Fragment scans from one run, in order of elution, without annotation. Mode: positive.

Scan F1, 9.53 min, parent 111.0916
m/z,Relative
110.0707,0.42
111.0566,0.48
111.0708,0.29
111.0917,1.00
111.1132,0.07

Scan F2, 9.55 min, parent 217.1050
m/z,Relative
82.9454,0.07
95.0475,0.09
101.0773,0.11
128.0458,0.05
147.0524,0.11
148.9342,0.11
157.0537,0.10
158.0810,0.18
172.0931,0.16
175.0969,0.14
177.1187,0.12
181.9243,0.03
189.1055,0.11
201.1152,0.10
217.1036,1.00

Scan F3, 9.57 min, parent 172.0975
m/z,Relative
87.0419,0.47
126.0962,0.35
130.0675,0.46
155.1908,0.33
172.0994,1.00

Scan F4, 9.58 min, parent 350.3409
m/z,Relative
142.1588,0.33
148.9829,0.29
151.1115,0.29
157.1362,0.23
189.1250,0.23
205.1905,0.28
217.0707,0.28
223.0169,0.23
226.1394,0.29
228.1200,0.25
249.2507,0.23
267.1968,0.23
285.0648,0.26
290.1696,0.31
333.2965,0.23
334.1025,0.27
348.1290,0.29
350.3420,1.00

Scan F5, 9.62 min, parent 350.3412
m/z,Relative
111.1154,0.13
121.1007,0.17
124.0791,0.15
160.1132,0.17
182.0771,0.16
207.2057,0.16
213.1896,0.17
226.2376,0.14
231.2200,0.17
235.1882,0.16
238.1029,0.14
281.1203,0.15
289.1776,0.14
303.3164,0.21
321.3075,0.14
333.3041,0.18
336.2786,0.16
350.3426,1.00

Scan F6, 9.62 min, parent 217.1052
m/z,Relative
80.9482,0.38
82.9417,0.07
90.9750,0.18
118.0635,0.15
124.0835,0.17
132.0474,0.07
135.0920,0.21
148.9414,0.17
149.0797,0.15
156.0711,0.16
158.0794,0.18
172.0982,0.18
174.0652,0.15
188.1361,0.15
189.1000,0.13
189.1219,0.10
190.1321,0.09
217.1047,1.00

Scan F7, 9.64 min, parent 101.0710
m/z,Relative
82.9345,0.04
101.0717,1.00

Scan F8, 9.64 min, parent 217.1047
m/z,Relative
80.9481,0.43
80.9709,0.17
81.0944,0.02
90.9902,0.12
123.0890,0.13
134.0657,0.17
136.0991,0.17
148.0910,0.11
148.9827,0.12
158.0777,0.15
162.0993,0.06
172.0957,0.16
176.1226,0.14
199.1212,0.03
217.1041,1.00

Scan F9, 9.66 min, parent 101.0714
m/z,Relative
101.0716,1.00

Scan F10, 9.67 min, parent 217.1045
m/z,Relative
82.9418,0.31
90.9789,0.33
101.0614,0.40
117.0719,0.49
125.0956,0.34
132.1001,0.26
132.9882,0.34
157.0962,0.32
159.0585,0.32
159.0886,0.36
164.0951,0.22
165.1231,0.30
174.1119,0.44
177.0950,0.36
187.0987,0.34
201.1153,0.22
202.1090,0.24
217.1059,1.00

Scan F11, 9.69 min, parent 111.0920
m/z,Relative
110.0738,0.34
110.0971,0.09
111.0665,0.33
111.0923,1.00

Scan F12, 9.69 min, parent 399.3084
m/z,Relative
138.0544,0.14
152.0561,0.12
163.0728,0.16
173.1066,0.14
182.9663,0.14
216.9187,0.11
218.9292,0.13
219.2176,0.19
230.8967,0.11
254.0993,0.25
258.7758,0.14
259.0918,0.13
261.1096,0.13
284.8093,0.15
289.2555,0.16
397.1906,0.13
397.3477,0.19
399.3055,1.00

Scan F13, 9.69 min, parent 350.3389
m/z,Relative
99.1161,0.13
133.0753,0.15
148.9803,0.15
151.0941,0.15
179.1833,0.11
196.1723,0.16
263.1334,0.11
268.1170,0.14
282.1380,0.13
302.8216,0.14
303.2992,0.16
305.8495,0.17
318.1757,0.12
322.3206,0.13
331.1613,0.13
333.3030,0.11
346.9054,0.12
350.3429,1.00

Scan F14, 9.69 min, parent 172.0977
m/z,Relative
87.0457,0.44
99.0587,0.37
112.0711,0.29
172.0995,1.00

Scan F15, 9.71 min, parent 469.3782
m/z,Relative
89.0583,0.19
153.0725,0.21
158.9553,0.13
162.9050,0.12
172.0980,0.17
200.9485,0.13
235.1360,0.13
237.1127,0.12
254.0933,0.13
262.1115,0.13
287.1733,0.31
298.9722,0.16
333.3133,0.16
450.4044,0.15
466.5369,0.12
467.2986,0.14
467.3596,0.12
469.3754,1.00

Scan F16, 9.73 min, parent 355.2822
m/z,Relative
114.0901,0.13
123.0911,0.12
139.0795,0.14
144.1161,0.15
163.1184,0.20
171.1346,0.13
172.1035,0.16
189.0453,0.13
218.0798,0.13
220.1782,0.12
268.2894,0.14
282.2715,0.14
309.2838,0.13
313.1231,0.14
315.0164,0.14
339.2309,0.12
353.3525,0.61
355.2827,1.00

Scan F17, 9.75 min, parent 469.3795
m/z,Relative
116.0870,0.19
117.0895,0.14
132.9932,0.18
172.0961,0.16
187.8916,0.15
215.0379,0.17
216.9254,0.21
226.9520,0.17
240.0807,0.14
268.2645,0.17
287.1921,0.18
288.1792,0.17
297.0245,0.15
337.1045,0.26
355.2624,0.14
434.2546,0.18
467.3648,0.19
469.3768,1.00

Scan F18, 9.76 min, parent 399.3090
m/z,Relative
123.0828,0.19
149.0658,0.14
184.8897,0.12
190.9151,0.12
203.0577,0.13
254.1023,0.15
265.0568,0.12
277.1586,0.12
284.8104,0.12
332.1148,0.11
340.1008,0.11
353.3052,0.16
359.0913,0.11
383.0050,0.11
397.2437,0.11
397.3026,0.12
397.3744,0.10
399.3089,1.00

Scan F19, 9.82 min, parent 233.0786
m/z,Relative
87.0430,0.26
88.0480,0.26
101.0592,0.18
119.0874,0.17
135.0895,0.19
162.1041,0.18
164.9236,0.17
172.0971,0.62
172.1215,0.28
173.0976,0.28
175.0948,0.15
186.0961,0.17
190.1040,0.19
192.1109,0.17
199.0871,0.18
202.0662,0.20
217.1234,0.21
233.0779,1.00

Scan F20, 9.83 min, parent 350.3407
m/z,Relative
119.0874,0.15
151.0914,0.17
170.1656,0.15
212.2064,0.15
215.1154,0.18
223.1528,0.16
224.0804,0.18
227.1893,0.15
236.2001,0.21
241.2267,0.14
252.2692,0.15
280.1074,0.14
308.3236,0.16
318.2461,0.14
322.3130,0.15
333.3130,0.16
334.3014,0.14
350.3417,1.00

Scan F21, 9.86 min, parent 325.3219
m/z,Relative
85.0979,0.27
90.9777,0.32
97.0704,0.28
125.1359,0.61
126.0762,0.30
154.1376,0.37
158.9652,1.00
158.9886,0.28
164.9216,0.34
175.1349,0.36
199.1833,0.28
204.1212,0.28
209.9196,0.28
241.1397,0.50
265.1212,0.32
284.1560,0.30
305.3289,0.27
325.3221,0.49

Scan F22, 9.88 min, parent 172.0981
m/z,Relative
97.1080,0.65
172.0974,1.00

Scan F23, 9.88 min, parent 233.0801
m/z,Relative
87.0460,0.15
88.0487,0.15
112.0781,0.15
146.8293,0.17
147.0775,0.22
150.1118,0.13
158.0830,0.17
163.0967,0.21
172.0968,0.28
172.1359,0.18
174.0769,0.29
176.1158,0.15
191.1354,0.23
214.1327,0.18
216.0951,0.15
216.1156,0.21
231.1447,0.26
233.0817,1.00

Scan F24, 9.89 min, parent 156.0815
m/z,Relative
96.0799,0.11
114.1246,0.04
117.0767,0.01
122.0110,0.10
138.0784,0.11
138.1321,0.14
139.0942,0.11
156.0809,1.00

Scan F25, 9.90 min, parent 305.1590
m/z,Relative
125.0916,0.09
129.1014,0.08
153.0587,0.10
167.0891,0.08
172.0782,0.11
173.1099,0.12
190.1275,0.12
221.0622,0.08
221.1332,0.11
235.1283,0.08
236.9243,0.08
238.9146,0.07
262.1485,0.11
282.0390,0.12
288.2061,0.09
289.1485,0.08
303.1489,0.09
305.1592,1.00

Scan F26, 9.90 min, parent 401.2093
m/z,Relative
114.0673,0.17
124.0863,0.19
155.1293,0.17
163.0786,0.21
171.1172,0.14
185.0058,0.13
190.8987,0.16
221.1361,0.15
233.2237,0.18
261.1034,0.17
263.1248,0.19
268.8543,0.21
316.1870,0.13
342.1757,0.19
343.1960,0.18
358.0786,0.16
399.2316,0.18
399.3098,1.00

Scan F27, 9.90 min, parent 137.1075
m/z,Relative
120.0643,0.06
122.0879,0.13
137.1084,1.00

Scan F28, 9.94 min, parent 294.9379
m/z,Relative
90.9784,0.30
111.1109,0.12
129.0982,0.12
158.9657,0.67
159.9668,0.13
207.0906,0.14
221.1314,0.11
224.1068,0.16
225.0990,0.13
226.9505,1.00
228.1278,0.17
252.0288,0.11
254.1298,0.19
256.1169,0.12
276.1744,0.13
276.2273,0.13
286.1385,0.12
293.1342,0.12

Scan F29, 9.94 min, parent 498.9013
m/z,Relative
151.0594,0.23
158.9625,0.28
202.1054,0.16
226.9505,1.00
238.0408,0.16
254.1067,0.17
263.1227,0.18
269.2632,0.19
289.2071,0.16
294.9426,0.18
297.7869,0.17
306.0849,0.21
337.1042,0.22
362.9319,0.28
365.1154,0.16
367.1240,0.16
473.1395,0.16
496.3566,0.16

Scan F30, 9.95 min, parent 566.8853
m/z,Relative
90.9728,0.33
125.1329,0.21
158.9635,0.38
188.0973,0.22
219.1697,0.20
226.9503,0.54
227.0061,0.19
227.1919,0.19
227.9747,0.27
251.0828,0.19
301.9355,0.20
337.1035,1.00
338.1064,0.29
362.9240,0.70
385.9182,0.19
430.9126,0.48
507.1594,0.21
565.3774,0.19

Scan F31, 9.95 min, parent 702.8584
m/z,Relative
87.0396,0.18
133.0771,0.19
158.9637,0.26
158.9834,0.20
172.1029,0.24
226.9513,1.00
275.2104,0.21
309.0382,0.20
362.9303,0.28
365.1355,0.90
368.1952,0.19
430.9117,0.39
469.3845,0.20
517.2203,0.20
522.6196,0.25
566.8934,0.20
634.9180,0.21
700.9879,0.21

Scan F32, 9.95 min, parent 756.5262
m/z,Relative
115.1130,0.24
173.1504,0.12
175.1366,0.13
226.9445,0.13
272.2008,0.24
330.2345,0.17
338.7577,0.15
342.9200,0.15
365.1837,0.17
468.7860,0.19
560.4036,0.13
624.8933,0.14
656.4286,0.12
717.5182,0.13
753.5475,0.13
753.5981,0.14
754.5420,0.19
756.5212,1.00

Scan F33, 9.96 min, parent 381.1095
m/z,Relative
97.1013,0.27
185.8885,0.34
189.2256,0.34
193.0241,0.28
206.0195,0.26
256.8976,0.28
264.1564,0.33
270.1682,0.27
275.0528,0.29
277.2995,0.28
279.1633,0.28
310.0533,0.31
337.0991,0.31
341.1889,0.28
342.1738,0.36
354.9009,0.28
377.9151,0.34
381.1044,1.00

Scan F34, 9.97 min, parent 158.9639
m/z,Relative
84.9472,0.33
97.9673,0.32
99.0565,0.38
100.0206,0.37
100.1161,0.37
108.9567,0.34
113.9669,0.41
115.9633,1.00
115.9793,0.39
116.9792,0.39
117.9586,0.36
131.9285,0.35
131.9742,0.34
134.9856,0.50
135.9668,0.29
141.9551,0.59
151.0768,0.37
152.0878,0.39

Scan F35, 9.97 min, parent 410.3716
m/z,Relative
98.0696,0.43
178.9968,0.49
195.1236,0.44
220.9427,0.45
240.8594,0.42
250.9006,0.49
257.0506,0.46
272.8660,0.43
290.8771,0.43
296.2867,0.58
311.1640,0.47
338.3723,0.44
343.1601,0.40
359.7038,0.52
363.3593,0.40
364.8845,0.42
366.8430,0.50
410.3735,1.00

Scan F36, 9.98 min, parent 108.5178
m/z,Relative
77.9997,0.19
81.9991,0.08
85.0095,0.18
86.0096,0.15
87.0053,0.36
88.0219,0.14
89.0089,0.27
89.9593,0.09
96.0077,0.17
96.8663,0.03
97.9515,0.12
98.0129,1.00
98.9398,0.11
99.0050,0.15
99.9649,0.06
100.0245,0.09
100.0961,0.05
104.0206,0.13

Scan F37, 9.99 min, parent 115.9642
m/z,Relative
74.9355,0.11
90.9483,0.09
92.9520,0.10
96.9740,0.11
97.9534,0.09
97.9665,0.10
98.9635,0.14
98.9872,0.11
100.0722,0.06
105.9293,0.09
113.9647,0.09
115.9633,1.00

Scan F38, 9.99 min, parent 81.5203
m/z,Relative
75.1037,0.03
79.0173,1.00
80.0146,0.03

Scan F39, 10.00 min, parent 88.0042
m/z,Relative
75.8950,0.45
77.9972,0.84
79.9968,0.41
81.9343,0.43
82.9941,0.38
86.0039,1.00
88.0035,0.58

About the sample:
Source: Homo sapiens
MS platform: maXis (Bruker Daltonics maXis series)
Preparation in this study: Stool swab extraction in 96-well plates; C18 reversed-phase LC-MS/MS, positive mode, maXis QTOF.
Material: human stool
Project: High/Low Biomass Swab/Extraction Study - C18-LC-MS/MS - Positive polarity
MassIVE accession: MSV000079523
